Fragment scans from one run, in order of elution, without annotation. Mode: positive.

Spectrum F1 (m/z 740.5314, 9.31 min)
mz: 103.073; 177.109; 184.072; 337.273; 598.477; 599.501; 601.515; 603.529; 681.486; 682.478
Abund: 5; 7; 100; 6; 5; 24; 5; 16; 8; 8

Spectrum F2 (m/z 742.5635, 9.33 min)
mz: 133.087; 146.981; 184.073; 185.077; 263.238; 306.277; 599.501; 600.506; 603.532; 604.530
Abund: 5; 8; 100; 5; 5; 3; 10; 6; 14; 4

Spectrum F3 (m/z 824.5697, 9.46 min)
mz: 133.085; 134.090; 146.983; 177.110; 184.072; 191.127; 209.131; 213.116; 766.515; 806.544
Abund: 25; 13; 9; 11; 100; 14; 8; 9; 9; 8

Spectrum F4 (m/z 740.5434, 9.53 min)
mz: 133.085; 135.122; 146.980; 184.072; 191.130; 263.236; 306.276; 375.203; 599.508; 681.482
Abund: 12; 9; 10; 100; 9; 7; 10; 6; 12; 10

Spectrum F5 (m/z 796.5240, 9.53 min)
mz: 89.058; 133.085; 145.124; 146.977; 147.102; 177.111; 184.073; 185.077; 205.146; 796.530
Abund: 4; 8; 6; 4; 6; 6; 100; 14; 7; 15

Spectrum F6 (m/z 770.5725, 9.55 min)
mz: 133.086; 146.981; 164.009; 177.112; 184.040; 184.074; 185.075; 627.531; 629.559; 731.497
Abund: 5; 7; 13; 6; 6; 100; 9; 6; 12; 6

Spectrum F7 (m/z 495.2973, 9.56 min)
mz: 90.978; 111.080; 122.066; 133.031; 139.073; 209.079; 235.106; 265.102; 318.789; 495.294
Abund: 6; 5; 6; 9; 7; 11; 5; 6; 6; 100

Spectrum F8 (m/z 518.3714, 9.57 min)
mz: 135.006; 249.066; 305.129; 306.128; 361.188; 362.198; 417.250; 418.257; 473.303; 475.323
Abund: 9; 11; 54; 7; 100; 19; 30; 10; 11; 7

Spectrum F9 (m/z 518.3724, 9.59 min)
mz: 176.070; 249.063; 305.126; 306.124; 361.189; 362.193; 363.194; 417.249; 418.255; 473.316
Abund: 4; 12; 31; 8; 100; 14; 4; 31; 7; 10

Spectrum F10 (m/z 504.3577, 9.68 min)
mz: 125.094; 235.052; 291.116; 292.113; 347.177; 348.179; 375.174; 403.239; 404.237; 501.371
Abund: 7; 34; 50; 14; 100; 32; 9; 10; 7; 8

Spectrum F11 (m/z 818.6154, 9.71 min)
mz: 184.073; 185.072; 191.127; 205.144; 361.325; 481.285; 482.286; 483.296; 501.312; 747.508
Abund: 48; 4; 2; 3; 2; 100; 33; 3; 3; 4

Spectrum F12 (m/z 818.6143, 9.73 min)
mz: 101.060; 103.075; 133.087; 147.098; 184.073; 185.076; 360.319; 389.301; 481.284; 482.281
Abund: 5; 5; 5; 4; 100; 10; 7; 4; 61; 18

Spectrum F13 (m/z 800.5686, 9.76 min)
mz: 120.965; 164.007; 184.073; 185.075; 221.113; 226.949; 253.111; 291.105; 362.261; 797.505
Abund: 7; 11; 100; 23; 7; 7; 7; 7; 8; 11

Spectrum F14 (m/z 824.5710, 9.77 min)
mz: 103.079; 133.085; 146.978; 184.072; 369.167; 487.328; 640.496; 756.555; 822.537; 824.578
Abund: 8; 12; 10; 100; 11; 6; 8; 6; 13; 12

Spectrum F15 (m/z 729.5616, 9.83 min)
mz: 133.097; 137.094; 184.073; 305.278; 339.289; 340.291; 390.272; 391.278; 683.500; 686.430
Abund: 10; 10; 100; 8; 50; 9; 14; 8; 8; 8

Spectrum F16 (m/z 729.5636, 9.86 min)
mz: 163.151; 164.010; 184.075; 185.067; 237.111; 339.289; 340.290; 390.280; 587.531; 686.444
Abund: 7; 10; 80; 9; 10; 100; 18; 10; 10; 13

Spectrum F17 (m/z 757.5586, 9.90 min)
mz: 133.084; 146.986; 150.975; 177.112; 181.080; 184.074; 215.163; 326.950; 391.205; 757.556
Abund: 7; 6; 6; 5; 6; 100; 5; 5; 5; 15

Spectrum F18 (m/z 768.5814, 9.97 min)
mz: 120.964; 133.089; 164.012; 184.071; 226.945; 439.243; 624.488; 625.511; 629.562; 630.556
Abund: 5; 12; 8; 100; 7; 5; 7; 7; 13; 8

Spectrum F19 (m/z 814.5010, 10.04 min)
mz: 146.982; 164.003; 177.112; 184.072; 185.079; 270.976; 671.492; 746.497; 747.516; 812.521
Abund: 6; 7; 6; 100; 5; 6; 11; 19; 6; 7

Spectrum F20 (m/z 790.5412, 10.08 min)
mz: 146.984; 184.071; 185.076; 191.130; 649.519; 650.517; 723.588; 732.479; 787.511; 788.509
Abund: 9; 100; 15; 7; 25; 16; 6; 6; 6; 7

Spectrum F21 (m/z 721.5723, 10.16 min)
mz: 135.004; 164.011; 184.073; 185.074; 279.270; 353.231; 583.500; 681.483; 719.563; 721.580
Abund: 10; 27; 100; 11; 11; 8; 8; 33; 8; 20

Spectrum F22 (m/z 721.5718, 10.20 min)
mz: 95.087; 164.011; 184.073; 244.977; 353.230; 427.232; 681.485; 682.493; 719.548; 721.569
Abund: 13; 29; 100; 11; 18; 8; 33; 8; 11; 10

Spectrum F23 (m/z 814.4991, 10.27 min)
mz: 164.005; 184.072; 192.130; 270.976; 315.004; 475.291; 511.289; 671.555; 746.513; 812.514
Abund: 11; 100; 7; 8; 7; 6; 8; 6; 40; 10

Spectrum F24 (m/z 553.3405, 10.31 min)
mz: 121.106; 158.966; 181.085; 298.352; 441.217; 497.282; 498.283; 499.290; 550.626; 551.635
Abund: 9; 9; 10; 10; 37; 73; 23; 9; 100; 74

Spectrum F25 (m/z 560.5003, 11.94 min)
mz: 135.007; 181.083; 218.934; 251.110; 269.135; 287.079; 307.147; 391.181; 557.293; 560.496
Abund: 5; 6; 5; 7; 9; 5; 11; 7; 5; 100

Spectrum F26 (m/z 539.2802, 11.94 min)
mz: 123.042; 195.093; 237.106; 256.262; 264.267; 265.271; 282.274; 283.278; 311.290; 323.136
Abund: 12; 10; 13; 15; 100; 23; 26; 21; 10; 9

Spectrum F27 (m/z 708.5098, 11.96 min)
mz: 495.263; 496.261; 551.324; 552.322; 553.328; 607.387; 608.401; 639.496; 663.450; 664.460
Abund: 73; 19; 91; 31; 13; 100; 26; 15; 61; 39

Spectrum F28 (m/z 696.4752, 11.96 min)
mz: 135.067; 305.245; 323.134; 337.197; 353.186; 418.279; 423.184; 560.499; 561.507; 562.520
Abund: 4; 5; 5; 4; 4; 4; 4; 100; 48; 14

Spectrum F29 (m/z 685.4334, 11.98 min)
mz: 609.395; 685.432
Abund: 1; 100

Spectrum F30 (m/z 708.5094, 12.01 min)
mz: 439.201; 495.261; 496.269; 551.324; 552.329; 553.334; 607.386; 608.392; 663.447; 664.452
Abund: 8; 72; 21; 100; 40; 8; 75; 27; 37; 24

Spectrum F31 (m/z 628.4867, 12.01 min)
mz: 137.100; 209.079; 234.138; 269.136; 286.990; 341.164; 481.351; 560.495; 561.504; 562.504
Abund: 2; 2; 2; 2; 2; 3; 3; 100; 32; 11

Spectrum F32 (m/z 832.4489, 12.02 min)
mz: 146.985; 149.988; 158.961; 162.997; 226.950; 294.934; 296.157; 393.179; 560.505; 561.493
Abund: 5; 4; 31; 6; 100; 10; 5; 5; 23; 5

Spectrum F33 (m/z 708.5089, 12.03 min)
mz: 439.203; 495.262; 496.265; 551.324; 552.326; 607.388; 608.389; 609.398; 663.449; 664.453
Abund: 10; 76; 25; 100; 42; 98; 44; 7; 71; 32

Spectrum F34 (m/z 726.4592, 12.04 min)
mz: 685.430; 686.434; 687.440; 688.442; 703.451
Abund: 100; 40; 12; 2; 1

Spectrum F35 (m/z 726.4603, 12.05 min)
mz: 685.430; 686.433; 687.439; 688.446
Abund: 100; 41; 11; 1

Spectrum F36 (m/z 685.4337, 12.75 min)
mz: 226.955; 237.111; 251.076; 265.064; 275.043; 298.092; 439.206; 615.492; 616.493; 685.426
Abund: 5; 10; 8; 6; 6; 6; 8; 45; 26; 100

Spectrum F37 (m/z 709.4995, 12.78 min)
mz: 495.271; 551.326; 552.323; 607.386; 608.385; 641.507; 642.514; 643.513; 663.440; 664.454
Abund: 20; 33; 9; 26; 13; 100; 48; 10; 11; 10

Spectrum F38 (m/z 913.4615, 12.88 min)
mz: 108.065; 146.997; 158.964; 226.949; 257.077; 265.096; 294.932; 351.164; 383.219; 455.998
Abund: 9; 6; 14; 100; 6; 6; 24; 7; 6; 7

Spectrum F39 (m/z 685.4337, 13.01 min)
mz: 151.146; 193.085; 223.087; 234.954; 235.089; 235.129; 337.176; 615.488; 616.490; 685.431
Abund: 6; 10; 7; 6; 7; 8; 7; 17; 10; 100

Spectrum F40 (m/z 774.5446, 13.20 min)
mz: 120.967; 164.011; 184.074; 185.077; 226.948; 385.280; 633.513; 731.500; 732.495; 772.523
Abund: 6; 11; 100; 6; 6; 7; 7; 8; 8; 18

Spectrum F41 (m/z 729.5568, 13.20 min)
mz: 146.982; 164.009; 184.072; 200.952; 339.288; 390.274; 542.485; 543.491; 667.477; 726.564
Abund: 12; 19; 100; 11; 65; 16; 9; 12; 19; 10

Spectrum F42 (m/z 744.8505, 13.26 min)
mz: 146.978; 158.960; 184.074; 200.950; 226.951; 270.971; 336.925; 404.913; 472.900; 582.871
Abund: 12; 12; 41; 100; 33; 10; 93; 26; 18; 10

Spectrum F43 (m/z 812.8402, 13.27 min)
mz: 184.073; 226.950; 336.926; 362.921; 404.919; 472.899; 540.884; 608.879; 809.581; 810.585
Abund: 100; 27; 13; 14; 22; 29; 19; 13; 15; 23

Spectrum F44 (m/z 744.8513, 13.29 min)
mz: 146.982; 158.964; 167.979; 184.072; 185.072; 200.951; 226.951; 336.921; 404.917; 472.895
Abund: 18; 8; 9; 59; 8; 100; 31; 59; 13; 12

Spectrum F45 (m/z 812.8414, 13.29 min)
mz: 158.963; 184.072; 200.947; 226.950; 336.924; 404.916; 472.905; 540.886; 608.871; 810.600
Abund: 15; 100; 12; 39; 20; 12; 18; 21; 11; 26

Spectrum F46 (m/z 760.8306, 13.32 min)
mz: 164.007; 184.070; 200.951; 226.953; 280.891; 282.891; 362.928; 416.867; 474.666; 486.866
Abund: 8; 100; 13; 23; 7; 12; 9; 7; 6; 7

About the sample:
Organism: Mus musculus
Instrument: maXis 4G
Study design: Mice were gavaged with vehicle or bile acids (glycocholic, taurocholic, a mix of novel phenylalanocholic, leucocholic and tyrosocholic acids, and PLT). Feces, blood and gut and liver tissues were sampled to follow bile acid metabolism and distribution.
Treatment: glycocholic acid gavage
Extract: methanol-water (7:3)
Material: gallbladder
Data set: Bile acids gavage experiment
Repository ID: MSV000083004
